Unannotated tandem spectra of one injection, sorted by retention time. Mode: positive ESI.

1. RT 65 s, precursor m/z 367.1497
| m/z | rel. int. |
|---|---|
| 110.071 | 13 |
| 120.082 | 7 |
| 144.077 | 15 |
| 146.064 | 11 |
| 148.063 | 6 |
| 166.059 | 7 |
| 170.045 | 7 |
| 183.065 | 6 |
| 188.066 | 44 |
| 191.112 | 17 |
| 202.067 | 7 |
| 202.090 | 8 |
| 205.091 | 14 |
| 205.111 | 6 |
| 219.113 | 12 |
| 223.157 | 12 |
| 225.118 | 10 |
| 229.091 | 44 |
| 230.099 | 14 |
| 249.119 | 7 |
| 251.140 | 26 |
| 258.096 | 11 |
| 267.107 | 6 |
| 271.100 | 11 |
| 276.116 | 20 |
| 277.131 | 6 |
| 295.130 | 7 |
| 296.070 | 9 |
| 314.103 | 11 |
| 321.139 | 11 |
| 331.128 | 16 |
| 332.105 | 35 |
| 333.103 | 7 |
| 349.130 | 100 |
| 350.103 | 9 |
| 350.147 | 25 |

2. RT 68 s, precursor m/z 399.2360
| m/z | rel. int. |
|---|---|
| 113.074 | 1 |
| 116.075 | 2 |
| 130.032 | 1 |
| 133.050 | 1 |
| 140.093 | 1 |
| 146.065 | 1 |
| 148.060 | 2 |
| 158.092 | 4 |
| 169.139 | 1 |
| 170.137 | 1 |
| 175.120 | 8 |
| 188.071 | 9 |
| 189.076 | 2 |
| 197.130 | 10 |
| 205.096 | 17 |
| 206.098 | 2 |
| 213.128 | 1 |
| 218.086 | 2 |
| 226.118 | 1 |
| 228.138 | 1 |
| 230.115 | 2 |
| 235.094 | 4 |
| 269.129 | 2 |
| 271.096 | 1 |
| 271.173 | 1 |
| 272.166 | 1 |
| 285.155 | 1 |
| 296.145 | 1 |
| 311.194 | 1 |
| 312.211 | 1 |
| 315.141 | 2 |
| 364.175 | 1 |
| 373.175 | 1 |
| 382.216 | 2 |
| 397.233 | 1 |
| 399.236 | 100 |

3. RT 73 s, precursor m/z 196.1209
| m/z | rel. int. |
|---|---|
| 91.054 | 15 |
| 112.116 | 7 |
| 120.082 | 100 |
| 121.079 | 11 |
| 130.092 | 6 |
| 142.093 | 10 |
| 147.108 | 23 |
| 151.099 | 8 |
| 153.105 | 6 |
| 161.071 | 10 |
| 169.131 | 16 |
| 181.110 | 11 |

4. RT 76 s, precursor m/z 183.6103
| m/z | rel. int. |
|---|---|
| 86.094 | 25 |
| 110.070 | 100 |
| 116.069 | 70 |
| 124.093 | 21 |
| 127.057 | 20 |
| 138.091 | 22 |
| 156.068 | 28 |
| 157.133 | 34 |
| 159.970 | 23 |
| 164.068 | 18 |
| 165.067 | 19 |
| 165.107 | 35 |
| 182.037 | 17 |
| 182.083 | 5 |

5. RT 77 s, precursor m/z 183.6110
| m/z | rel. int. |
|---|---|
| 86.098 | 100 |
| 87.020 | 28 |
| 97.066 | 48 |
| 97.974 | 38 |
| 98.934 | 35 |
| 110.069 | 65 |
| 116.061 | 50 |
| 117.078 | 77 |
| 135.065 | 55 |
| 138.060 | 69 |
| 157.139 | 42 |
| 159.949 | 44 |
| 160.125 | 12 |
| 164.061 | 56 |
| 165.100 | 52 |
| 166.062 | 35 |
| 178.131 | 65 |
| 181.110 | 53 |

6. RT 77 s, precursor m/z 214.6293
| m/z | rel. int. |
|---|---|
| 76.041 | 12 |
| 84.041 | 19 |
| 86.089 | 9 |
| 115.085 | 10 |
| 116.073 | 12 |
| 118.088 | 9 |
| 125.057 | 9 |
| 129.104 | 11 |
| 130.053 | 100 |
| 132.043 | 10 |
| 156.078 | 11 |
| 157.136 | 18 |
| 158.132 | 8 |
| 171.121 | 8 |
| 173.131 | 17 |
| 183.100 | 8 |
| 183.121 | 18 |
| 185.093 | 22 |
| 185.126 | 51 |
| 187.115 | 16 |
| 187.146 | 9 |
| 197.043 | 11 |
| 213.106 | 21 |

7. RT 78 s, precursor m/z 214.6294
| m/z | rel. int. |
|---|---|
| 84.043 | 77 |
| 98.055 | 86 |
| 99.081 | 83 |
| 99.094 | 67 |
| 102.052 | 51 |
| 111.042 | 39 |
| 115.086 | 54 |
| 116.078 | 100 |
| 130.046 | 93 |
| 131.038 | 54 |
| 144.101 | 51 |
| 147.083 | 68 |
| 152.106 | 51 |
| 156.079 | 72 |
| 169.102 | 59 |
| 181.103 | 73 |
| 183.101 | 74 |
| 183.130 | 69 |
| 185.125 | 51 |
| 185.149 | 57 |
| 187.144 | 39 |
| 196.095 | 43 |
| 197.128 | 43 |
| 199.112 | 52 |
| 209.024 | 53 |
| 213.087 | 73 |
| 213.122 | 83 |

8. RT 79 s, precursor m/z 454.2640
| m/z | rel. int. |
|---|---|
| 110.073 | 5 |
| 116.077 | 8 |
| 129.099 | 5 |
| 141.101 | 7 |
| 147.076 | 8 |
| 155.082 | 6 |
| 177.107 | 6 |
| 180.076 | 14 |
| 183.089 | 4 |
| 183.112 | 8 |
| 185.160 | 6 |
| 195.110 | 4 |
| 201.128 | 6 |
| 211.106 | 38 |
| 215.140 | 60 |
| 216.139 | 15 |
| 227.091 | 4 |
| 228.130 | 39 |
| 229.130 | 27 |
| 229.155 | 81 |
| 230.113 | 7 |
| 239.103 | 4 |
| 240.135 | 9 |
| 244.130 | 99 |
| 245.124 | 12 |
| 256.107 | 4 |
| 266.125 | 7 |
| 304.133 | 4 |
| 307.136 | 16 |
| 323.145 | 7 |
| 337.185 | 15 |
| 408.267 | 5 |
| 436.235 | 26 |
| 451.219 | 5 |
| 452.227 | 5 |
| 454.265 | 100 |

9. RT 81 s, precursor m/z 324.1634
| m/z | rel. int. |
|---|---|
| 129.086 | 12 |
| 131.082 | 15 |
| 149.030 | 17 |
| 153.088 | 11 |
| 155.082 | 13 |
| 166.059 | 14 |
| 166.090 | 19 |
| 171.118 | 12 |
| 183.077 | 11 |
| 183.109 | 14 |
| 183.145 | 28 |
| 184.105 | 10 |
| 184.126 | 11 |
| 184.148 | 11 |
| 196.114 | 12 |
| 203.131 | 14 |
| 207.116 | 11 |
| 210.094 | 13 |
| 213.094 | 22 |
| 229.159 | 61 |
| 230.165 | 25 |
| 235.115 | 13 |
| 256.151 | 11 |
| 261.089 | 17 |
| 271.178 | 16 |
| 272.139 | 100 |
| 273.143 | 12 |
| 282.164 | 14 |
| 301.166 | 30 |
| 302.199 | 11 |
| 306.160 | 18 |
| 314.124 | 20 |
| 315.158 | 12 |
| 315.195 | 12 |
| 315.680 | 14 |
| 324.162 | 13 |

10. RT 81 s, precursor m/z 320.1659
| m/z | rel. int. |
|---|---|
| 86.094 | 14 |
| 102.062 | 10 |
| 104.055 | 20 |
| 110.072 | 13 |
| 112.090 | 9 |
| 120.073 | 12 |
| 130.063 | 9 |
| 132.101 | 21 |
| 134.046 | 18 |
| 141.089 | 15 |
| 148.070 | 9 |
| 157.127 | 9 |
| 159.080 | 17 |
| 172.116 | 27 |
| 173.124 | 46 |
| 175.089 | 12 |
| 185.165 | 13 |
| 187.073 | 42 |
| 188.075 | 11 |
| 189.122 | 18 |
| 201.123 | 28 |
| 207.083 | 9 |
| 213.159 | 9 |
| 216.137 | 12 |
| 217.135 | 69 |
| 218.141 | 17 |
| 219.138 | 17 |
| 233.096 | 14 |
| 239.072 | 9 |
| 244.170 | 10 |
| 245.133 | 100 |
| 246.140 | 16 |
| 247.145 | 12 |
| 301.154 | 10 |
| 318.156 | 13 |
| 320.166 | 70 |

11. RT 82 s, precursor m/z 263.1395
| m/z | rel. int. |
|---|---|
| 86.079 | 4 |
| 86.096 | 18 |
| 87.100 | 2 |
| 106.049 | 3 |
| 110.069 | 8 |
| 130.051 | 3 |
| 130.083 | 2 |
| 132.078 | 3 |
| 143.119 | 2 |
| 150.060 | 11 |
| 152.056 | 2 |
| 157.095 | 2 |
| 157.133 | 71 |
| 158.136 | 6 |
| 159.095 | 3 |
| 170.055 | 3 |
| 171.111 | 2 |
| 183.156 | 2 |
| 185.127 | 30 |
| 186.123 | 6 |
| 187.092 | 3 |
| 188.067 | 2 |
| 195.109 | 6 |
| 196.120 | 3 |
| 203.007 | 2 |
| 214.088 | 2 |
| 217.136 | 2 |
| 223.153 | 2 |
| 226.156 | 2 |
| 227.118 | 5 |
| 234.127 | 3 |
| 244.166 | 38 |
| 245.091 | 35 |
| 245.123 | 3 |
| 245.170 | 8 |
| 263.138 | 100 |

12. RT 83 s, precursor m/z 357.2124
| m/z | rel. int. |
|---|---|
| 86.099 | 12 |
| 116.067 | 14 |
| 117.073 | 7 |
| 129.107 | 8 |
| 131.120 | 13 |
| 147.112 | 9 |
| 148.059 | 16 |
| 167.084 | 8 |
| 173.092 | 21 |
| 181.139 | 9 |
| 183.141 | 10 |
| 185.052 | 8 |
| 197.126 | 15 |
| 199.178 | 9 |
| 211.110 | 14 |
| 215.122 | 8 |
| 216.098 | 10 |
| 224.074 | 10 |
| 225.115 | 19 |
| 226.116 | 20 |
| 227.176 | 15 |
| 229.114 | 9 |
| 242.148 | 100 |
| 243.154 | 17 |
| 244.130 | 16 |
| 244.164 | 12 |
| 246.178 | 9 |
| 268.140 | 7 |
| 310.179 | 11 |
| 324.160 | 7 |
| 338.157 | 7 |
| 339.192 | 7 |
| 340.131 | 9 |
| 340.193 | 7 |
| 355.165 | 7 |
| 357.214 | 69 |

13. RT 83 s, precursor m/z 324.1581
| m/z | rel. int. |
|---|---|
| 106.044 | 8 |
| 118.082 | 9 |
| 120.084 | 8 |
| 129.098 | 9 |
| 147.106 | 12 |
| 156.076 | 10 |
| 157.105 | 12 |
| 159.077 | 10 |
| 166.051 | 11 |
| 166.084 | 16 |
| 175.110 | 14 |
| 183.126 | 14 |
| 183.145 | 16 |
| 199.068 | 10 |
| 200.155 | 26 |
| 207.115 | 10 |
| 210.093 | 16 |
| 229.124 | 15 |
| 229.151 | 40 |
| 230.159 | 18 |
| 244.137 | 8 |
| 244.169 | 23 |
| 245.138 | 12 |
| 248.128 | 8 |
| 255.099 | 11 |
| 269.163 | 13 |
| 271.152 | 21 |
| 272.080 | 9 |
| 272.137 | 100 |
| 273.136 | 23 |
| 274.133 | 10 |
| 288.143 | 8 |
| 291.124 | 10 |
| 301.118 | 10 |
| 301.162 | 25 |
| 324.161 | 13 |

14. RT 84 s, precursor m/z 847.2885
| m/z | rel. int. |
|---|---|
| 147.062 | 7 |
| 165.104 | 9 |
| 201.105 | 9 |
| 229.150 | 10 |
| 230.110 | 16 |
| 231.113 | 16 |
| 244.125 | 47 |
| 245.125 | 9 |
| 258.108 | 9 |
| 259.081 | 10 |
| 276.130 | 19 |
| 282.124 | 11 |
| 288.143 | 9 |
| 298.112 | 13 |
| 310.103 | 8 |
| 328.124 | 11 |
| 343.180 | 11 |
| 345.139 | 10 |
| 360.146 | 9 |
| 387.173 | 8 |
| 428.248 | 8 |
| 444.241 | 29 |
| 474.181 | 11 |
| 476.168 | 8 |
| 545.283 | 8 |
| 582.320 | 22 |
| 583.303 | 17 |
| 584.228 | 8 |
| 584.315 | 11 |
| 588.297 | 15 |
| 603.219 | 9 |
| 675.970 | 7 |
| 749.302 | 11 |
| 750.269 | 10 |
| 808.000 | 39 |
| 847.276 | 100 |

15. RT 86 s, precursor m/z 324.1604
| m/z | rel. int. |
|---|---|
| 104.055 | 11 |
| 110.061 | 10 |
| 120.083 | 13 |
| 121.088 | 9 |
| 129.103 | 17 |
| 160.074 | 12 |
| 163.087 | 7 |
| 166.087 | 20 |
| 167.088 | 8 |
| 171.114 | 7 |
| 173.132 | 7 |
| 183.129 | 16 |
| 191.122 | 12 |
| 211.093 | 7 |
| 212.102 | 10 |
| 213.093 | 10 |
| 219.103 | 8 |
| 219.152 | 14 |
| 229.107 | 13 |
| 229.158 | 39 |
| 235.103 | 19 |
| 237.115 | 7 |
| 245.132 | 7 |
| 247.144 | 8 |
| 248.122 | 7 |
| 249.109 | 7 |
| 259.124 | 8 |
| 271.149 | 12 |
| 272.133 | 100 |
| 273.109 | 9 |
| 273.142 | 8 |
| 301.158 | 34 |
| 306.141 | 9 |
| 311.199 | 7 |
| 312.183 | 10 |
| 324.160 | 15 |

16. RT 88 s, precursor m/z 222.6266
| m/z | rel. int. |
|---|---|
| 84.045 | 23 |
| 88.037 | 9 |
| 115.087 | 20 |
| 120.084 | 12 |
| 126.090 | 4 |
| 129.099 | 4 |
| 130.023 | 5 |
| 130.051 | 100 |
| 147.071 | 4 |
| 147.106 | 6 |
| 166.096 | 6 |
| 166.117 | 6 |
| 169.092 | 4 |
| 173.129 | 83 |
| 174.134 | 8 |
| 178.080 | 9 |
| 184.157 | 4 |
| 185.120 | 6 |
| 185.163 | 11 |
| 186.168 | 12 |
| 191.117 | 4 |
| 195.047 | 4 |
| 196.131 | 8 |
| 199.109 | 5 |
| 201.121 | 22 |
| 202.120 | 4 |
| 203.089 | 4 |
| 213.082 | 4 |
| 213.159 | 7 |

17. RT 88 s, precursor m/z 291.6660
| m/z | rel. int. |
|---|---|
| 118.094 | 43 |
| 120.083 | 19 |
| 129.103 | 21 |
| 130.113 | 20 |
| 132.058 | 29 |
| 136.088 | 24 |
| 147.074 | 27 |
| 155.117 | 20 |
| 165.142 | 19 |
| 166.077 | 19 |
| 173.126 | 31 |
| 183.148 | 22 |
| 188.069 | 46 |
| 189.077 | 28 |
| 190.089 | 18 |
| 198.102 | 25 |
| 201.101 | 31 |
| 205.098 | 29 |
| 215.139 | 73 |
| 219.078 | 18 |
| 219.160 | 42 |
| 221.160 | 26 |
| 222.125 | 22 |
| 236.122 | 20 |
| 240.132 | 100 |
| 241.076 | 24 |
| 244.169 | 36 |
| 245.146 | 47 |
| 246.124 | 23 |
| 247.106 | 25 |
| 247.149 | 53 |
| 260.147 | 40 |
| 269.163 | 25 |
| 273.120 | 22 |
| 283.150 | 28 |
| 284.156 | 19 |

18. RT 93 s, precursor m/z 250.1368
| m/z | rel. int. |
|---|---|
| 95.060 | 5 |
| 102.056 | 22 |
| 104.053 | 20 |
| 110.072 | 11 |
| 112.091 | 5 |
| 117.028 | 5 |
| 120.082 | 100 |
| 129.105 | 7 |
| 131.056 | 7 |
| 137.078 | 4 |
| 139.090 | 5 |
| 156.077 | 23 |
| 159.093 | 5 |
| 161.120 | 8 |
| 169.132 | 9 |
| 170.100 | 5 |
| 178.087 | 5 |
| 178.111 | 5 |
| 179.098 | 6 |
| 197.132 | 8 |
| 199.075 | 5 |
| 200.186 | 4 |
| 202.060 | 5 |
| 202.126 | 6 |
| 208.144 | 5 |
| 214.155 | 8 |
| 219.150 | 37 |
| 223.154 | 6 |
| 225.119 | 5 |
| 232.094 | 6 |
| 234.084 | 5 |
| 235.117 | 28 |
| 241.131 | 7 |
| 247.140 | 8 |
| 248.127 | 7 |

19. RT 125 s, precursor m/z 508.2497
| m/z | rel. int. |
|---|---|
| 110.072 | 14 |
| 129.103 | 4 |
| 147.112 | 2 |
| 169.097 | 2 |
| 169.133 | 2 |
| 197.129 | 2 |
| 209.104 | 3 |
| 215.138 | 12 |
| 216.145 | 2 |
| 217.138 | 2 |
| 227.115 | 12 |
| 228.114 | 2 |
| 231.139 | 2 |
| 234.132 | 2 |
| 244.132 | 5 |
| 244.166 | 7 |
| 245.138 | 3 |
| 245.170 | 2 |
| 245.186 | 2 |
| 254.150 | 2 |
| 256.132 | 2 |
| 263.138 | 6 |
| 266.161 | 2 |
| 288.193 | 3 |
| 292.126 | 2 |
| 336.151 | 2 |
| 391.208 | 6 |
| 392.203 | 2 |
| 419.204 | 5 |
| 437.204 | 2 |
| 455.210 | 3 |
| 456.206 | 2 |
| 490.230 | 2 |
| 505.264 | 2 |
| 506.273 | 3 |
| 508.248 | 100 |

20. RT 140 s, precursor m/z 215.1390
| m/z | rel. int. |
|---|---|
| 186.079 | 9 |
| 215.139 | 100 |

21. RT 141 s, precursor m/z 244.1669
| m/z | rel. int. |
|---|---|
| 84.036 | 5 |
| 86.096 | 10 |
| 125.024 | 5 |
| 129.066 | 11 |
| 132.102 | 97 |
| 132.176 | 4 |
| 133.103 | 11 |
| 141.060 | 5 |
| 158.104 | 6 |
| 169.133 | 9 |
| 197.071 | 3 |
| 197.128 | 100 |
| 198.137 | 17 |
| 200.186 | 3 |
| 217.142 | 6 |
| 218.135 | 4 |
| 220.100 | 6 |
| 225.125 | 18 |
| 234.120 | 10 |
| 239.155 | 4 |

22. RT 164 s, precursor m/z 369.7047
| m/z | rel. int. |
|---|---|
| 86.099 | 4 |
| 110.072 | 4 |
| 116.071 | 100 |
| 117.074 | 4 |
| 155.080 | 2 |
| 173.132 | 2 |
| 188.081 | 5 |
| 206.125 | 2 |
| 211.148 | 5 |
| 212.095 | 2 |
| 212.115 | 2 |
| 218.093 | 4 |
| 218.131 | 2 |
| 219.094 | 3 |
| 227.103 | 2 |
| 229.153 | 3 |
| 236.105 | 22 |
| 237.113 | 4 |
| 243.136 | 3 |
| 246.086 | 4 |
| 251.147 | 5 |
| 254.114 | 25 |
| 255.123 | 5 |
| 259.135 | 2 |
| 264.096 | 7 |
| 270.115 | 2 |
| 272.128 | 14 |
| 273.130 | 2 |
| 301.167 | 3 |
| 329.157 | 4 |
| 331.175 | 2 |
| 341.149 | 2 |
| 349.190 | 5 |
| 356.219 | 4 |
| 359.168 | 4 |
| 368.191 | 3 |

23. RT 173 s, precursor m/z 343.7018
| m/z | rel. int. |
|---|---|
| 109.059 | 4 |
| 116.071 | 31 |
| 117.075 | 4 |
| 133.061 | 5 |
| 142.129 | 4 |
| 144.035 | 3 |
| 157.107 | 5 |
| 162.100 | 3 |
| 164.082 | 9 |
| 169.108 | 6 |
| 179.084 | 6 |
| 181.135 | 4 |
| 184.119 | 4 |
| 184.149 | 6 |
| 185.170 | 5 |
| 193.135 | 3 |
| 197.104 | 6 |
| 197.129 | 3 |
| 207.088 | 4 |
| 211.148 | 3 |
| 213.083 | 5 |
| 213.161 | 7 |
| 214.131 | 17 |
| 214.161 | 5 |
| 215.119 | 4 |
| 225.098 | 8 |
| 229.153 | 100 |
| 230.109 | 15 |
| 230.158 | 12 |
| 231.181 | 4 |
| 239.116 | 5 |
| 243.136 | 10 |
| 253.097 | 6 |
| 311.173 | 4 |
| 340.186 | 8 |
| 342.191 | 3 |

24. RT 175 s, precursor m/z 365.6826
| m/z | rel. int. |
|---|---|
| 104.057 | 3 |
| 116.066 | 7 |
| 120.067 | 5 |
| 120.083 | 7 |
| 130.087 | 3 |
| 139.085 | 4 |
| 147.117 | 10 |
| 165.116 | 3 |
| 167.082 | 60 |
| 168.088 | 3 |
| 172.118 | 4 |
| 192.113 | 3 |
| 200.121 | 8 |
| 215.087 | 12 |
| 216.088 | 4 |
| 217.078 | 3 |
| 217.135 | 26 |
| 219.140 | 4 |
| 221.097 | 3 |
| 226.151 | 6 |
| 227.141 | 5 |
| 229.157 | 8 |
| 243.084 | 15 |
| 243.123 | 3 |
| 244.165 | 100 |
| 245.130 | 15 |
| 245.164 | 10 |
| 261.159 | 4 |
| 263.127 | 4 |
| 289.124 | 4 |
| 290.146 | 4 |
| 292.143 | 3 |
| 340.118 | 4 |
| 340.142 | 6 |
| 341.136 | 6 |
| 356.208 | 3 |

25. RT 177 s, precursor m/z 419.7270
| m/z | rel. int. |
|---|---|
| 116.071 | 2 |
| 133.062 | 2 |
| 138.128 | 1 |
| 155.083 | 7 |
| 183.148 | 9 |
| 184.151 | 2 |
| 212.103 | 1 |
| 213.085 | 9 |
| 217.133 | 13 |
| 218.137 | 2 |
| 224.142 | 1 |
| 230.113 | 100 |
| 231.118 | 11 |
| 232.112 | 1 |
| 240.169 | 4 |
| 245.126 | 13 |
| 246.129 | 2 |
| 252.133 | 7 |
| 253.133 | 1 |
| 284.136 | 1 |
| 285.196 | 2 |
| 302.147 | 2 |
| 337.222 | 12 |
| 338.224 | 3 |
| 365.215 | 14 |
| 366.222 | 3 |
| 371.206 | 2 |
| 372.208 | 1 |
| 399.201 | 6 |
| 400.198 | 1 |

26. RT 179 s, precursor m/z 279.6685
| m/z | rel. int. |
|---|---|
| 84.047 | 2 |
| 86.097 | 6 |
| 87.100 | 2 |
| 103.059 | 2 |
| 116.075 | 4 |
| 120.081 | 100 |
| 121.085 | 10 |
| 126.021 | 2 |
| 126.055 | 4 |
| 144.076 | 2 |
| 154.122 | 2 |
| 166.002 | 2 |
| 166.085 | 75 |
| 167.091 | 10 |
| 167.113 | 6 |
| 168.119 | 3 |
| 169.130 | 9 |
| 171.149 | 35 |
| 172.154 | 8 |
| 182.120 | 5 |
| 183.132 | 14 |
| 184.136 | 3 |
| 195.110 | 5 |
| 197.099 | 3 |
| 197.131 | 7 |
| 199.108 | 5 |
| 199.143 | 40 |
| 200.100 | 2 |
| 200.144 | 9 |
| 217.123 | 2 |
| 220.103 | 3 |
| 263.109 | 3 |
| 263.138 | 18 |
| 264.139 | 5 |
| 266.185 | 3 |
| 277.150 | 2 |

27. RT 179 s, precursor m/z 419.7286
| m/z | rel. int. |
|---|---|
| 86.092 | 4 |
| 102.051 | 4 |
| 116.072 | 27 |
| 120.081 | 5 |
| 133.060 | 5 |
| 155.085 | 8 |
| 170.046 | 4 |
| 183.148 | 13 |
| 184.157 | 5 |
| 211.139 | 4 |
| 212.150 | 4 |
| 213.087 | 7 |
| 217.111 | 5 |
| 217.136 | 8 |
| 218.132 | 6 |
| 226.112 | 5 |
| 229.160 | 9 |
| 230.113 | 100 |
| 231.100 | 33 |
| 232.106 | 4 |
| 240.172 | 5 |
| 244.131 | 10 |
| 245.126 | 24 |
| 252.132 | 14 |
| 262.139 | 4 |
| 268.163 | 5 |
| 273.118 | 5 |
| 295.142 | 4 |
| 308.208 | 5 |
| 317.151 | 8 |
| 327.150 | 5 |
| 337.224 | 11 |
| 342.179 | 5 |
| 365.220 | 22 |
| 378.675 | 5 |
| 399.199 | 9 |

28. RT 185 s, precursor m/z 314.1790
| m/z | rel. int. |
|---|---|
| 86.099 | 14 |
| 116.067 | 10 |
| 118.056 | 6 |
| 120.082 | 14 |
| 129.112 | 6 |
| 132.112 | 7 |
| 133.105 | 9 |
| 143.118 | 8 |
| 155.082 | 26 |
| 181.090 | 5 |
| 183.147 | 6 |
| 196.077 | 5 |
| 201.116 | 7 |
| 206.052 | 6 |
| 217.136 | 100 |
| 218.141 | 15 |
| 228.264 | 9 |
| 229.155 | 30 |
| 229.278 | 5 |
| 230.153 | 5 |
| 233.135 | 6 |
| 235.147 | 7 |
| 245.131 | 85 |
| 246.067 | 5 |
| 246.133 | 5 |
| 251.138 | 5 |
| 252.131 | 7 |
| 257.092 | 8 |
| 263.136 | 10 |
| 274.154 | 8 |
| 284.127 | 6 |
| 298.110 | 5 |
| 302.128 | 8 |
| 302.155 | 14 |
| 303.156 | 9 |
| 314.179 | 9 |

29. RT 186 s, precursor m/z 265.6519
| m/z | rel. int. |
|---|---|
| 86.097 | 100 |
| 109.076 | 10 |
| 116.074 | 10 |
| 120.081 | 24 |
| 127.086 | 70 |
| 130.067 | 15 |
| 137.069 | 9 |
| 155.058 | 9 |
| 155.084 | 56 |
| 156.954 | 6 |
| 172.104 | 17 |
| 183.148 | 20 |
| 217.125 | 19 |
| 218.128 | 11 |
| 223.125 | 7 |
| 229.143 | 24 |
| 230.132 | 10 |
| 236.152 | 12 |
| 245.124 | 22 |
| 246.135 | 14 |
| 252.132 | 4 |
| 256.117 | 7 |
| 256.141 | 20 |
| 257.138 | 12 |
| 261.124 | 5 |
| 262.157 | 8 |

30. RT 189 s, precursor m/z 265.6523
| m/z | rel. int. |
|---|---|
| 86.096 | 87 |
| 103.055 | 26 |
| 120.076 | 28 |
| 127.087 | 87 |
| 128.085 | 6 |
| 132.106 | 45 |
| 155.085 | 100 |
| 156.090 | 47 |
| 217.149 | 21 |
| 218.081 | 9 |
| 219.141 | 11 |
| 229.151 | 39 |
| 245.148 | 18 |
| 248.088 | 15 |
| 256.141 | 38 |
| 262.132 | 22 |
| 264.147 | 21 |

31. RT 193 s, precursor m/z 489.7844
| m/z | rel. int. |
|---|---|
| 86.097 | 3 |
| 116.070 | 15 |
| 167.120 | 2 |
| 173.128 | 24 |
| 174.135 | 2 |
| 185.161 | 4 |
| 198.093 | 3 |
| 200.134 | 3 |
| 201.121 | 17 |
| 202.121 | 3 |
| 203.098 | 7 |
| 206.100 | 2 |
| 211.136 | 3 |
| 226.078 | 2 |
| 226.117 | 17 |
| 227.117 | 3 |
| 228.133 | 2 |
| 229.155 | 54 |
| 230.114 | 3 |
| 230.154 | 6 |
| 243.109 | 4 |
| 244.128 | 3 |
| 247.150 | 2 |
| 248.159 | 2 |
| 263.141 | 3 |
| 326.207 | 100 |
| 327.207 | 22 |
| 328.209 | 7 |
| 340.157 | 19 |
| 341.168 | 6 |
| 342.185 | 2 |
| 367.180 | 3 |
| 425.243 | 3 |
| 453.249 | 17 |
| 454.241 | 2 |
| 488.250 | 2 |

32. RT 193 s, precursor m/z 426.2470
| m/z | rel. int. |
|---|---|
| 86.093 | 6 |
| 148.054 | 6 |
| 173.133 | 11 |
| 182.070 | 6 |
| 185.158 | 6 |
| 188.081 | 6 |
| 190.092 | 5 |
| 197.126 | 7 |
| 201.126 | 14 |
| 211.139 | 9 |
| 212.100 | 6 |
| 213.158 | 7 |
| 215.140 | 15 |
| 216.139 | 5 |
| 229.153 | 100 |
| 231.164 | 6 |
| 236.104 | 15 |
| 244.127 | 18 |
| 244.168 | 4 |
| 245.129 | 6 |
| 246.093 | 6 |
| 254.114 | 18 |
| 264.093 | 8 |
| 275.174 | 5 |
| 287.178 | 6 |
| 296.133 | 5 |
| 300.187 | 10 |
| 301.165 | 6 |
| 310.213 | 6 |
| 329.168 | 6 |
| 349.180 | 5 |
| 350.192 | 8 |
| 359.170 | 9 |
| 363.237 | 4 |
| 377.172 | 20 |
| 413.281 | 6 |

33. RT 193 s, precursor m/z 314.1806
| m/z | rel. int. |
|---|---|
| 86.095 | 24 |
| 132.049 | 7 |
| 132.108 | 29 |
| 155.078 | 48 |
| 158.077 | 18 |
| 171.065 | 12 |
| 173.099 | 18 |
| 183.153 | 11 |
| 185.062 | 13 |
| 186.891 | 5 |
| 195.007 | 4 |
| 195.070 | 13 |
| 217.135 | 100 |
| 218.140 | 21 |
| 229.142 | 29 |
| 245.135 | 46 |
| 246.123 | 18 |
| 268.096 | 20 |
| 269.110 | 14 |
| 300.136 | 11 |
| 302.125 | 9 |
| 302.148 | 13 |
| 314.184 | 10 |

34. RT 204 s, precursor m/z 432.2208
| m/z | rel. int. |
|---|---|
| 76.039 | 9 |
| 86.096 | 5 |
| 116.068 | 18 |
| 120.081 | 100 |
| 121.084 | 15 |
| 132.102 | 4 |
| 141.103 | 7 |
| 169.100 | 17 |
| 199.101 | 6 |
| 200.113 | 7 |
| 213.161 | 5 |
| 216.111 | 4 |
| 217.138 | 7 |
| 223.109 | 30 |
| 223.149 | 5 |
| 225.104 | 5 |
| 226.116 | 5 |
| 227.074 | 4 |
| 227.104 | 28 |
| 229.135 | 5 |
| 229.157 | 11 |
| 236.102 | 4 |
| 244.132 | 8 |
| 245.128 | 14 |
| 247.112 | 5 |
| 253.110 | 4 |
| 264.113 | 4 |
| 280.122 | 4 |
| 280.172 | 5 |
| 298.141 | 7 |
| 316.169 | 7 |
| 326.173 | 14 |
| 371.204 | 5 |
| 400.183 | 7 |
| 413.229 | 4 |
| 414.238 | 5 |

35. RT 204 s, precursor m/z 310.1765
| m/z | rel. int. |
|---|---|
| 107.050 | 74 |
| 116.079 | 84 |
| 132.104 | 75 |
| 165.008 | 53 |
| 165.084 | 85 |
| 165.103 | 47 |
| 166.051 | 90 |
| 166.087 | 56 |
| 166.106 | 100 |
| 181.098 | 59 |
| 193.101 | 58 |
| 194.092 | 62 |
| 195.120 | 49 |
| 201.123 | 59 |
| 242.152 | 47 |
| 244.146 | 55 |
| 263.134 | 63 |
| 264.167 | 45 |
| 267.175 | 92 |
| 275.054 | 31 |
| 291.201 | 90 |
| 292.122 | 45 |
| 293.153 | 66 |
| 308.007 | 45 |
| 308.178 | 63 |

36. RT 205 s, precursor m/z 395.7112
| m/z | rel. int. |
|---|---|
| 86.092 | 6 |
| 110.073 | 8 |
| 116.070 | 25 |
| 132.101 | 4 |
| 147.049 | 4 |
| 148.084 | 4 |
| 166.059 | 14 |
| 183.152 | 5 |
| 211.139 | 6 |
| 212.126 | 4 |
| 223.112 | 5 |
| 229.116 | 9 |
| 229.154 | 100 |
| 230.106 | 6 |
| 230.158 | 12 |
| 233.129 | 12 |
| 236.134 | 7 |
| 237.135 | 32 |
| 238.093 | 4 |
| 238.139 | 6 |
| 244.133 | 9 |
| 245.135 | 13 |
| 247.146 | 10 |
| 251.149 | 9 |
| 261.128 | 17 |
| 263.130 | 4 |
| 276.149 | 4 |
| 280.149 | 5 |
| 290.155 | 5 |
| 329.161 | 4 |
| 336.211 | 6 |
| 350.226 | 10 |
| 351.217 | 13 |
| 376.201 | 13 |
| 393.209 | 4 |
| 394.198 | 5 |

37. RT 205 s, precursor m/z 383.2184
| m/z | rel. int. |
|---|---|
| 85.072 | 6 |
| 110.058 | 5 |
| 116.072 | 100 |
| 117.074 | 17 |
| 121.053 | 5 |
| 163.050 | 7 |
| 166.089 | 8 |
| 172.094 | 6 |
| 182.120 | 10 |
| 183.094 | 5 |
| 183.150 | 5 |
| 199.098 | 6 |
| 215.138 | 18 |
| 226.144 | 5 |
| 229.156 | 27 |
| 232.138 | 7 |
| 235.059 | 5 |
| 236.130 | 6 |
| 238.140 | 14 |
| 247.140 | 5 |
| 253.190 | 5 |
| 254.155 | 5 |
| 255.158 | 32 |
| 260.164 | 5 |
| 265.155 | 6 |
| 265.176 | 6 |
| 275.162 | 5 |
| 299.154 | 16 |
| 322.186 | 5 |
| 323.168 | 7 |
| 324.150 | 7 |
| 335.134 | 5 |
| 368.233 | 5 |
| 369.255 | 6 |
| 376.206 | 5 |
| 381.217 | 10 |

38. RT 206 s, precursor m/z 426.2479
| m/z | rel. int. |
|---|---|
| 86.100 | 13 |
| 106.046 | 24 |
| 116.073 | 32 |
| 159.077 | 15 |
| 168.073 | 15 |
| 170.044 | 13 |
| 170.140 | 21 |
| 174.130 | 14 |
| 181.097 | 22 |
| 185.118 | 13 |
| 197.128 | 23 |
| 200.144 | 17 |
| 201.114 | 13 |
| 207.106 | 15 |
| 215.136 | 23 |
| 226.122 | 18 |
| 226.148 | 18 |
| 229.156 | 100 |
| 236.100 | 18 |
| 245.144 | 14 |
| 251.156 | 18 |
| 263.136 | 48 |
| 273.134 | 13 |
| 279.167 | 18 |
| 282.197 | 14 |
| 296.202 | 23 |
| 298.138 | 13 |
| 298.176 | 19 |
| 313.204 | 17 |
| 323.181 | 17 |
| 360.193 | 45 |
| 361.183 | 17 |
| 369.253 | 18 |
| 377.181 | 17 |
| 383.193 | 13 |
| 397.245 | 17 |

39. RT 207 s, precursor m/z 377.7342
| m/z | rel. int. |
|---|---|
| 143.121 | 9 |
| 164.087 | 8 |
| 174.106 | 9 |
| 183.122 | 9 |
| 183.146 | 7 |
| 197.105 | 12 |
| 197.129 | 18 |
| 201.127 | 8 |
| 206.124 | 9 |
| 207.121 | 8 |
| 209.088 | 7 |
| 217.125 | 13 |
| 222.110 | 9 |
| 225.169 | 8 |
| 226.170 | 14 |
| 228.183 | 9 |
| 229.155 | 100 |
| 230.156 | 22 |
| 263.124 | 12 |
| 264.142 | 9 |
| 265.161 | 18 |
| 266.175 | 9 |
| 268.163 | 7 |
| 279.111 | 8 |
| 282.189 | 30 |
| 289.195 | 9 |
| 290.143 | 21 |
| 296.182 | 10 |
| 300.148 | 11 |
| 336.258 | 8 |
| 337.147 | 8 |
| 360.201 | 12 |
| 365.263 | 10 |
| 376.110 | 9 |
| 376.155 | 8 |
| 376.226 | 14 |

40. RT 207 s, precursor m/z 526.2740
| m/z | rel. int. |
|---|---|
| 116.070 | 6 |
| 120.073 | 7 |
| 167.118 | 6 |
| 183.140 | 8 |
| 199.136 | 6 |
| 211.147 | 6 |
| 215.140 | 7 |
| 216.128 | 10 |
| 217.126 | 6 |
| 227.120 | 15 |
| 229.155 | 100 |
| 230.154 | 8 |
| 244.088 | 6 |
| 244.130 | 10 |
| 245.124 | 11 |
| 245.187 | 7 |
| 247.136 | 6 |
| 255.111 | 8 |
| 263.137 | 10 |
| 272.164 | 6 |
| 283.104 | 14 |
| 284.124 | 9 |
| 286.178 | 6 |
| 297.171 | 6 |
| 313.152 | 13 |
| 326.219 | 6 |
| 341.154 | 11 |
| 342.160 | 9 |
| 342.187 | 6 |
| 343.169 | 6 |
| 361.181 | 9 |
| 365.218 | 7 |
| 380.173 | 6 |
| 383.227 | 22 |
| 399.213 | 10 |
| 400.206 | 7 |

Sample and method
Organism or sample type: Staphylococcus capitis
Acquired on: maXis
Sample: medium: Tryptic Soy Broth; material: bacterial culture supernatant extract; setting: healthy human skin isolate; extract: methanol
Project: Staphylococcus healthy skin isolates
MassIVE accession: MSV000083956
